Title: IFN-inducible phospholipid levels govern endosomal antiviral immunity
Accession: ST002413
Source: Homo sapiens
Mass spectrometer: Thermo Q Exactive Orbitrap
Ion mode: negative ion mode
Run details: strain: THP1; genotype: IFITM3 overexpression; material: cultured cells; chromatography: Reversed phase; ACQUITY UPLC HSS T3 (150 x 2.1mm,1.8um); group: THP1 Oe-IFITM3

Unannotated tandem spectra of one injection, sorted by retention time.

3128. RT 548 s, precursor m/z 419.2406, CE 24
mass_to_charge: [56.981,59.012,92.075,141.016,149.043,150.003,255.234,266.324,329.261,337.238,374.188,404.296]
rel_int: [15,52,25,21,21,15,100,17,18,59,31,19]

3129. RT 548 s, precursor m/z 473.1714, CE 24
mass_to_charge: [61.987,78.947,92.075,341.073,342.075,383.122]
rel_int: [50,20,41,100,30,48]

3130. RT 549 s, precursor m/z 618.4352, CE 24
mass_to_charge: [61.987,126.951,255.233,338.242,339.201,340.211,374.376]
rel_int: [100,19,28,24,35,60,25]

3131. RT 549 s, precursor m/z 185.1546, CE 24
mass_to_charge: [54.979,59.012,61.987,70.002,92.075,100.933,114.145,115.920,185.154]
rel_int: [9,19,15,11,25,14,11,47,100]

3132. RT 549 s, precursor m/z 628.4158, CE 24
mass_to_charge: [77.964,88.031,100.011,121.874,132.165,210.995,234.270,255.234,628.412]
rel_int: [25,26,26,26,29,30,32,100,52]

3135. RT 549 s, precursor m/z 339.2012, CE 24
mass_to_charge: [59.012,61.987,74.087,92.076,252.759,255.234,256.237,257.239,337.238,339.201]
rel_int: [3,29,1,1,1,24,7,1,3,100]

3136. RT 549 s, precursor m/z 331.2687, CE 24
mass_to_charge: [92.076,202.945,312.138,331.268]
rel_int: [18,13,12,100]

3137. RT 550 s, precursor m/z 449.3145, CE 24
mass_to_charge: [60.270,81.280,92.074,173.496,202.521,268.002,301.660,308.424,399.771]
rel_int: [46,38,100,52,48,42,45,50,56]

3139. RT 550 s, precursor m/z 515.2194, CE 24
mass_to_charge: [61.987,92.075,152.812,202.077,383.122,384.124,419.188]
rel_int: [33,43,28,24,100,48,27]

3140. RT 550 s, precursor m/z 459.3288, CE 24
mass_to_charge: [193.921,200.810,204.836,307.074,417.799,459.328]
rel_int: [23,24,36,36,26,100]

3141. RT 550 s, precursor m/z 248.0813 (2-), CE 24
mass_to_charge: [61.987,62.608,64.369,70.148,84.912,90.463,92.067,121.591,149.056,177.338,183.245,248.080,414.795]
rel_int: [14,17,11,11,13,12,14,14,14,14,14,100,16]

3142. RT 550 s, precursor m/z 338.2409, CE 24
mass_to_charge: [59.012,76.908,92.075,174.222,208.218,255.233,256.237,338.243]
rel_int: [18,4,6,5,5,100,18,8]

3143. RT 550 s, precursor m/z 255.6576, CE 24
mass_to_charge: [255.178,255.233]
rel_int: [1,100]

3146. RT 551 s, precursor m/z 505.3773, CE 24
mass_to_charge: [53.009,59.012,61.987,75.949,227.740,297.775,308.923,340.065]
rel_int: [7,100,20,7,9,10,10,10]

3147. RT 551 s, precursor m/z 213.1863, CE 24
mass_to_charge: [51.038,59.012,61.987,92.076,168.989,180.033,180.859,190.812,213.186]
rel_int: [3,6,7,4,8,9,6,5,100]

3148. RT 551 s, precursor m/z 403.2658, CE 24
mass_to_charge: [61.987,75.076,92.058,104.096,111.873,201.926,269.034,295.902,403.265]
rel_int: [13,11,13,14,11,16,26,15,100]

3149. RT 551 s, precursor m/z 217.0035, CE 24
mass_to_charge: [59.013,61.987,170.887,171.885,174.992,215.010,215.052,217.003]
rel_int: [100,57,37,95,55,60,18,61]

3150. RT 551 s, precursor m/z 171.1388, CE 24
mass_to_charge: [59.012,61.987,92.073,101.871,127.112,168.989,171.139]
rel_int: [12,11,13,10,38,21,100]

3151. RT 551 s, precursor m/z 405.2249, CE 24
mass_to_charge: [61.987,68.102,79.076,82.057,88.985,93.859,127.000,133.165,159.068,255.232,323.221,344.170,403.266]
rel_int: [25,19,19,23,23,24,27,26,22,37,40,24,100]

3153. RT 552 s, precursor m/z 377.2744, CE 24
mass_to_charge: [54.986,61.987,66.057,80.941,81.895,320.683]
rel_int: [61,100,79,72,67,83]

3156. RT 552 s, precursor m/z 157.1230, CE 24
mass_to_charge: [57.974,59.012,89.023,92.075,98.938,99.924,100.932,113.096,113.925,115.920,116.927,139.076,157.123]
rel_int: [4,5,3,3,8,2,33,3,23,100,3,3,45]

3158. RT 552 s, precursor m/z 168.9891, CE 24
mass_to_charge: [61.987,65.999,68.994,78.892,83.024,84.027,125.096,132.867,134.865,168.989]
rel_int: [100,18,23,17,89,17,26,19,18,58]

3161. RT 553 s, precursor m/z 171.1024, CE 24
mass_to_charge: [61.987,65.038,89.023,125.892,127.112,168.836,168.989,169.124,171.102]
rel_int: [17,9,14,19,29,10,12,11,100]

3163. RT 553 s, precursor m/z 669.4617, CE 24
mass_to_charge: [61.987,125.096,147.976,187.098,256.229,579.870,669.460]
rel_int: [41,81,49,100,45,45,71]

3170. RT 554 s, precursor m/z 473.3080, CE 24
mass_to_charge: [56.083,61.987,198.993,341.073,473.312]
rel_int: [19,55,22,36,100]

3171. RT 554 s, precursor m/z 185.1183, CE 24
mass_to_charge: [59.012,61.987,73.080,115.920,116.927,141.091,183.104,183.138,185.118]
rel_int: [22,25,14,47,28,28,13,18,100]

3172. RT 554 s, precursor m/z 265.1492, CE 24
mass_to_charge: [55.026,73.874,265.149]
rel_int: [13,13,100]

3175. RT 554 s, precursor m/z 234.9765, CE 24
mass_to_charge: [59.013,117.939,191.984,207.951,233.156]
rel_int: [100,4,8,7,6]

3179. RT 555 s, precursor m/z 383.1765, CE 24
mass_to_charge: [59.013,133.845,266.206,323.154,324.156,325.186]
rel_int: [100,13,15,45,20,22]

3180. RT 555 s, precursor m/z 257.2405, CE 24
mass_to_charge: [255.233,257.240]
rel_int: [100,4]

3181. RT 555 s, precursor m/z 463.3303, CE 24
mass_to_charge: [59.013,61.987,211.950,273.237,330.266]
rel_int: [100,41,15,13,15]

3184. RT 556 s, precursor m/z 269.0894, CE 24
mass_to_charge: [59.013,163.889,267.234]
rel_int: [100,19,72]

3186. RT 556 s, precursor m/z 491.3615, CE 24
mass_to_charge: [61.987,98.870,164.907,231.739]
rel_int: [100,72,63,73]

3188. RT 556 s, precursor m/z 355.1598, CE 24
mass_to_charge: [99.925,116.928,143.044,346.051,355.159]
rel_int: [36,55,34,31,100]

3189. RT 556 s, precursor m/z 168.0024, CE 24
mass_to_charge: [61.987,65.997,67.008,68.994,83.024,125.096,132.867]
rel_int: [71,13,11,13,100,22,13]

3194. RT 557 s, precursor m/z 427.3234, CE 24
mass_to_charge: [52.378,85.212,86.010,111.711,427.324]
rel_int: [9,10,9,10,100]

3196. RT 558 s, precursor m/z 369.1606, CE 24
mass_to_charge: [54.252,54.547,54.823,64.784,78.364,101.232,108.778,123.526,157.401,220.909,235.094]
rel_int: [70,72,97,81,100,88,91,84,89,92,95]

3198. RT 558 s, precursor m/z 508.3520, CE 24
mass_to_charge: [50.021,59.012,61.987,91.870,96.025,118.012,345.228,399.125,477.160]
rel_int: [20,59,100,20,22,23,25,24,30]

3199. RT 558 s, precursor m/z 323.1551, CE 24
mass_to_charge: [109.955,167.143,191.058,208.868,252.943,255.233,323.158]
rel_int: [26,26,37,32,26,52,100]

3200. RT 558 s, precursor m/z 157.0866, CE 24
mass_to_charge: [57.974,59.012,89.023,98.938,100.932,113.096,113.925,115.920,116.927,157.087]
rel_int: [5,6,3,8,27,4,23,100,3,10]

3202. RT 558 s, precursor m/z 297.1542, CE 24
mass_to_charge: [61.987,65.015,79.963,151.085,223.806,229.965,297.154]
rel_int: [2,2,2,2,2,3,100]

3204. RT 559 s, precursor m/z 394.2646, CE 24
mass_to_charge: [59.013,60.016,61.987,73.965,92.074,172.145,181.008,311.170,325.185]
rel_int: [100,6,35,5,10,6,7,12,11]

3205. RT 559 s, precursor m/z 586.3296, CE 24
mass_to_charge: [61.987,86.100,133.825,255.234,434.472]
rel_int: [100,11,14,54,14]

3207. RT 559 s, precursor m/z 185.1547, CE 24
mass_to_charge: [59.012,61.987,63.906,92.074,115.920,116.928,183.139,185.154]
rel_int: [10,12,11,19,45,16,19,100]

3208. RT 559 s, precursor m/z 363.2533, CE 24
mass_to_charge: [52.025,59.012,69.093,131.081,146.964,245.199,281.250,282.255,363.250]
rel_int: [10,11,8,9,11,12,100,14,13]

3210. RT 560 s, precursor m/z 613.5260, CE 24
mass_to_charge: [53.955,114.903,127.171,218.090,281.249,282.252,437.116]
rel_int: [5,6,6,7,100,23,7]

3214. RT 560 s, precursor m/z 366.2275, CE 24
mass_to_charge: [61.987,92.074,190.829,281.249,282.254]
rel_int: [100,14,9,15,9]

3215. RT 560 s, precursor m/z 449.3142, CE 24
mass_to_charge: [61.987,81.017,92.073,143.991,281.249,282.137,282.932,430.491]
rel_int: [100,32,55,47,55,34,36,38]

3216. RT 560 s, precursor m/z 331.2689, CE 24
mass_to_charge: [51.442,52.719,54.565,62.843,64.290,92.075,98.328,107.613,176.599,331.268]
rel_int: [13,12,13,13,14,25,15,14,17,100]

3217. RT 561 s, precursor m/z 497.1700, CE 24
mass_to_charge: [50.067,138.952,274.700,497.169]
rel_int: [30,42,38,100]

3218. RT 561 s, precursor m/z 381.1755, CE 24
mass_to_charge: [61.987,88.886,99.925,116.927,127.044,279.123,281.249,297.155,381.174]
rel_int: [19,9,18,59,9,11,14,18,100]

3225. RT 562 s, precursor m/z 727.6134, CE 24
mass_to_charge: [53.023,85.067,92.072,92.077,162.052,184.851,281.250,282.252,435.454,598.961]
rel_int: [6,7,9,15,8,10,100,11,10,8]

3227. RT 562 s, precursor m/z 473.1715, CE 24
mass_to_charge: [61.987,85.902,92.076,134.046,297.264,310.895,341.075,443.324]
rel_int: [51,27,44,26,36,39,100,36]

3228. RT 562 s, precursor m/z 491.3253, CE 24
mass_to_charge: [281.249,282.252,374.939,461.925]
rel_int: [100,21,10,9]

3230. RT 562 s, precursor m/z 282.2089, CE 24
mass_to_charge: [281.249,281.314,282.253]
rel_int: [100,1,26]

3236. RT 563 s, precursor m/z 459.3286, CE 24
mass_to_charge: [61.987,107.018,238.265,391.991,424.474,459.326]
rel_int: [24,18,21,24,25,100]

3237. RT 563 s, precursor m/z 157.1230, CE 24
mass_to_charge: [57.974,59.012,89.023,98.938,99.925,100.932,113.096,113.925,115.920,116.927,157.123]
rel_int: [4,6,3,8,2,29,5,21,100,4,44]

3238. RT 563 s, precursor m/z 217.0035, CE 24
mass_to_charge: [59.013,61.987,77.082,125.891,170.887,171.885,174.992,215.010,217.003]
rel_int: [93,65,13,16,29,100,45,34,50]

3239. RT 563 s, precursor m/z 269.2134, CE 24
mass_to_charge: [59.013,61.987,151.915,267.233,269.214]
rel_int: [67,10,9,23,100]

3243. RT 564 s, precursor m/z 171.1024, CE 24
mass_to_charge: [59.012,61.987,82.948,89.023,125.891,127.112,134.865,168.835,171.102]
rel_int: [17,12,10,12,14,39,11,13,100]
